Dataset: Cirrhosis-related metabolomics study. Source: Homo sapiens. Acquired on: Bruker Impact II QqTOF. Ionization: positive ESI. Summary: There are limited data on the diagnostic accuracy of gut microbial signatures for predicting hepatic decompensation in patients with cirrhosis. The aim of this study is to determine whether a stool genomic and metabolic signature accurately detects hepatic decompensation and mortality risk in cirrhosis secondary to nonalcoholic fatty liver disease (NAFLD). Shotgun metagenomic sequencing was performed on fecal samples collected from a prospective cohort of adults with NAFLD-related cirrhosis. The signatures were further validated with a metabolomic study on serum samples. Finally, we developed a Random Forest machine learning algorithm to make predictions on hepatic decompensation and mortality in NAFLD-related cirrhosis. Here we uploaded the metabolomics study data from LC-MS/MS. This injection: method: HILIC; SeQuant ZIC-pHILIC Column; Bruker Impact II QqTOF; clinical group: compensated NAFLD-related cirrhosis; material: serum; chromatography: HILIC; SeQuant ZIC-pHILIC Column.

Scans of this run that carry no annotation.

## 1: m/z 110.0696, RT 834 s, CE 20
mz[82.0523]=100|mz[83.0609]=88

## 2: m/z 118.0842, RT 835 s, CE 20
mz[118.0855]=100

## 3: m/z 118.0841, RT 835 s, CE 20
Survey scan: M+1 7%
mz[118.0849]=100

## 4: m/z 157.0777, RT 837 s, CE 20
mz[81.0446]=3|mz[82.0526]=9|mz[83.0602]=19|mz[93.0447]=14|mz[95.0607]=7|mz[98.9748]=4|mz[110.0711]=100|mz[111.0741]=4

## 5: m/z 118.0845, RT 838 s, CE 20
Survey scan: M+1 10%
mz[118.0855]=100

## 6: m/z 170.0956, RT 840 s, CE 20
mz[96.0683]=100

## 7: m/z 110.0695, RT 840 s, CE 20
mz[83.0600]=100

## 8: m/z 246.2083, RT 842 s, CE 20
mz[88.0764]=22|mz[246.2055]=100

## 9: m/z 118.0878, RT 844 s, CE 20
mz[118.0852]=100

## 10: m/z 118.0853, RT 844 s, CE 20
mz[118.0853]=100

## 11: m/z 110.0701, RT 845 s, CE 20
mz[82.0526]=100

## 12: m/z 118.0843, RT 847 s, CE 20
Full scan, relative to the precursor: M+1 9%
mz[118.0848]=100

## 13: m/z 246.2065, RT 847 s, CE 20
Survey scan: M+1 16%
mz[81.0694]=24|mz[246.2052]=100

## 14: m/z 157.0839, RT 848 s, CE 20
mz[82.0528]=10|mz[83.0602]=17|mz[93.0446]=11|mz[95.0601]=12|mz[98.9752]=6|mz[110.0711]=100|mz[111.0751]=4

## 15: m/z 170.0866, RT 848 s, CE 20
mz[96.0680]=100

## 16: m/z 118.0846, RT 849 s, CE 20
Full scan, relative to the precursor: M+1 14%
mz[118.0852]=100

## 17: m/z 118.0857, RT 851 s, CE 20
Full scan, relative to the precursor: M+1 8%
mz[118.0849]=100

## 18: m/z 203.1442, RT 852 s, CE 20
mz[70.0652]=100

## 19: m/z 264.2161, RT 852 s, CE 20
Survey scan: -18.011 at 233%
mz[264.2152]=100

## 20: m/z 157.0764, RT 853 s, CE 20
mz[81.0448]=4|mz[82.0526]=9|mz[83.0601]=22|mz[93.0446]=14|mz[95.0603]=7|mz[98.9749]=6|mz[110.0712]=100|mz[111.0744]=10

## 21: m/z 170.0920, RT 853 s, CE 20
mz[96.0682]=100|mz[170.0910]=78

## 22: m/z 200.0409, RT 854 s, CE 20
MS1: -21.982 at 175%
mz[70.0661]=100|mz[119.0175]=81

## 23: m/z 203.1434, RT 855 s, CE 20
mz[70.0648]=100|mz[71.0603]=63|mz[116.0700]=29

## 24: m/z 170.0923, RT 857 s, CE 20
mz[109.0757]=100

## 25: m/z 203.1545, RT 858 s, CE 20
mz[70.0652]=100|mz[71.0600]=57|mz[88.0865]=24|mz[116.0698]=54|mz[133.0965]=18|mz[158.1254]=19

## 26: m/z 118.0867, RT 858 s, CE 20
mz[118.0854]=100

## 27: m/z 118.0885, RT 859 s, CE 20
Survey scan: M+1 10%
mz[118.0855]=100

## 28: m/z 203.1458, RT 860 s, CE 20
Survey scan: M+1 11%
mz[70.0653]=100|mz[71.0602]=36|mz[88.0868]=20|mz[116.0694]=37|mz[133.0948]=13|mz[172.1042]=17|mz[203.1484]=33

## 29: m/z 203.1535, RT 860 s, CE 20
mz[70.0652]=100|mz[71.0606]=46|mz[88.0877]=26|mz[115.0865]=19|mz[116.0701]=61|mz[158.1272]=15|mz[172.1071]=16

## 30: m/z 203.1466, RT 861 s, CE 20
mz[70.0649]=100|mz[71.0600]=58|mz[88.0872]=24|mz[116.0698]=63|mz[119.0191]=14|mz[133.0951]=22|mz[158.1260]=21|mz[172.1056]=15|mz[203.1479]=41

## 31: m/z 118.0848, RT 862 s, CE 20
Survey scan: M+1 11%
mz[118.0853]=100

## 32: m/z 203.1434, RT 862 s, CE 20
mz[70.0654]=100|mz[71.0602]=55|mz[88.0875]=24|mz[115.0864]=13|mz[116.0702]=53|mz[133.0951]=12|mz[158.1271]=15|mz[172.1058]=11

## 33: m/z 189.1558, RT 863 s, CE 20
mz[84.0810]=100

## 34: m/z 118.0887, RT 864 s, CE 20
mz[118.0849]=100

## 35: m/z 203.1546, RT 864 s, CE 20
mz[70.0650]=100|mz[71.0603]=48|mz[88.0867]=27|mz[115.0870]=16|mz[116.0700]=62|mz[133.0958]=19|mz[158.1275]=16|mz[172.1059]=15

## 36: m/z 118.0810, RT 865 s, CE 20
mz[118.0857]=100

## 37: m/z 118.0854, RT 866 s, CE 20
mz[118.0859]=100

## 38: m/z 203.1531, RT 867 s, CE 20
mz[70.0651]=100|mz[71.0605]=49|mz[88.0866]=24|mz[115.0862]=10|mz[116.0696]=64|mz[119.0181]=9|mz[133.0954]=10|mz[158.1277]=14|mz[172.1058]=15

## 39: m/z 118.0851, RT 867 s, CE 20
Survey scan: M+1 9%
mz[118.0853]=100

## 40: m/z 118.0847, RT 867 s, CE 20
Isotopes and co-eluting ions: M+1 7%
mz[118.0855]=100

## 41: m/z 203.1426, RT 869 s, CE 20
mz[70.0651]=100|mz[71.0603]=51|mz[88.0874]=18|mz[116.0700]=41|mz[133.0960]=11|mz[158.1260]=16|mz[172.1055]=9

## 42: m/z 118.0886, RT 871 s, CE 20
mz[118.0850]=100

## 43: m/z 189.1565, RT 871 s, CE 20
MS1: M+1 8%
mz[84.0807]=100|mz[130.0849]=39|mz[189.1579]=21

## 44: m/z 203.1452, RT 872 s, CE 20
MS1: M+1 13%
mz[70.0652]=100|mz[71.0603]=41|mz[88.0868]=26|mz[116.0699]=41|mz[133.0964]=11|mz[158.1259]=27|mz[203.1486]=55

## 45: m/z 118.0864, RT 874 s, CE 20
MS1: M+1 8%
mz[118.0858]=100

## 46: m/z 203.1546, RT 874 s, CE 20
mz[70.0652]=100|mz[71.0608]=35|mz[88.0865]=27|mz[116.0695]=54|mz[158.1269]=25

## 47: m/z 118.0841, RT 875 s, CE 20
mz[72.0817]=34|mz[118.0851]=100

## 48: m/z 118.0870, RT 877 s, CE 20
mz[118.0852]=100

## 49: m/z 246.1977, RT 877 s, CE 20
mz[88.0759]=100

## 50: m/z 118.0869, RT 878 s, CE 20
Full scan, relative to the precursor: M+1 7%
mz[118.0858]=100

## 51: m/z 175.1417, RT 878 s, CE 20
mz[84.0809]=100

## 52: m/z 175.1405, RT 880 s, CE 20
mz[84.0809]=100

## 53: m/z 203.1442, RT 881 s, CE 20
mz[70.0649]=100|mz[71.0602]=39|mz[88.0872]=27|mz[116.0702]=33|mz[158.1271]=19

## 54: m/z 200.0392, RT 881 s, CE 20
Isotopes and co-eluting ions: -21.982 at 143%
mz[70.0650]=100|mz[88.0864]=39|mz[116.0688]=40

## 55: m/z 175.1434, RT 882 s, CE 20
mz[84.0806]=100

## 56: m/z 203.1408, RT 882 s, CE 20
mz[70.0649]=100|mz[71.0599]=49|mz[88.0870]=40|mz[116.0701]=50

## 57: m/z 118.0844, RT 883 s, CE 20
mz[118.0857]=100

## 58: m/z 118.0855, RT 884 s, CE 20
mz[118.0850]=100

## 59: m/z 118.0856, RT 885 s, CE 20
mz[118.0856]=100

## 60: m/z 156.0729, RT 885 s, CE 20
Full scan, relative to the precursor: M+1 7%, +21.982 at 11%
mz[83.0598]=18|mz[93.0445]=11|mz[98.9754]=10|mz[110.0711]=100|mz[116.9852]=9|mz[156.0743]=7

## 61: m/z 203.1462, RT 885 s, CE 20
mz[70.0651]=100|mz[71.0603]=56|mz[88.0871]=33|mz[116.0698]=46|mz[203.1481]=59

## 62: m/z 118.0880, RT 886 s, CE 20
mz[118.0855]=100

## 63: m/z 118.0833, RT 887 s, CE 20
mz[118.0853]=100

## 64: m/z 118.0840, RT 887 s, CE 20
mz[118.0858]=100

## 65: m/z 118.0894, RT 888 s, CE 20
mz[118.0857]=100

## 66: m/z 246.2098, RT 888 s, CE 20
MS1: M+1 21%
mz[228.1941]=100

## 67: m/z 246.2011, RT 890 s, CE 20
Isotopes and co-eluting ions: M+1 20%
mz[88.0762]=100

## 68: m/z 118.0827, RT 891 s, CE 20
mz[118.0851]=100

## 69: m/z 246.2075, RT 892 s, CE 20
mz[228.1960]=25|mz[246.2057]=100

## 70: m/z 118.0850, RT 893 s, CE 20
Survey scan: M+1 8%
mz[118.0854]=100

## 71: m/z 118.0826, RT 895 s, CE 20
mz[118.0855]=100

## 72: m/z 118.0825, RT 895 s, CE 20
mz[118.0857]=100

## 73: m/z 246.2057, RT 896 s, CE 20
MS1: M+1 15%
mz[246.2057]=100

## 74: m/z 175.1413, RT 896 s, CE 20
mz[84.0805]=100
